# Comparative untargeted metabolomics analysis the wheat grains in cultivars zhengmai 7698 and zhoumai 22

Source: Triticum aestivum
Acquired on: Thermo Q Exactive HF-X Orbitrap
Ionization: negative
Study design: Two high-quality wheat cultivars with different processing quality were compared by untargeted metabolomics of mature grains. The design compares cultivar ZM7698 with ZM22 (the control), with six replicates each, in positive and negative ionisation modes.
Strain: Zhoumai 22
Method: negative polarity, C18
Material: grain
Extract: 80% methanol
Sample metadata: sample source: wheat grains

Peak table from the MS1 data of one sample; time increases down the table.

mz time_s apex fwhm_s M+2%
283.2642 676 4.0e7 5 2
351.2516 676 2.1e7 5 3
112.9844 676 5.3e7 4 -
682.6358 678 9.9e6 19 -
158.9776 678 1.3e7 7 -
802.5610 683 5.9e7 19 -
609.5578 683 1.7e7 11 -
742.5399 683 1.3e7 19 -
158.9776 684 1.7e7 7 -
223.0279 684 1.4e7 40 -
582.8809 684 1.1e7 12 5
514.8931 685 1.5e7 13 -
446.9058 687 1.7e7 15 4
378.9183 688 3.1e7 20 -
576.8638 692 1.6e7 18 -
508.8761 693 2.7e7 22 -
116.9273 695 1.8e7 15 -
706.8220 695 1.0e7 20 9
638.8344 696 2.0e7 20 -
714.5530 701 1.2e7 9 12
570.8468 702 3.5e7 19 -
700.8048 702 1.4e7 17 10
434.8718 703 5.3e7 18 -
502.8595 703 4.2e7 18 -
632.8174 703 1.8e7 16 -
564.8298 703 1.4e7 16 -
745.5032 705 2.0e7 21 -
804.5759 705 2.2e7 13 -
110.9746 712 1.4e8 5 6
164.9264 712 5.0e7 6 34
160.8413 712 4.7e7 4 -
162.8383 712 4.5e7 4 32
294.8852 712 2.4e7 8 32
240.9335 712 2.2e7 5 6
170.8701 712 1.2e7 8 -
126.8799 712 1.2e7 8 -
370.8916 712 1.0e7 6 -
116.9274 712 1.6e7 8 -
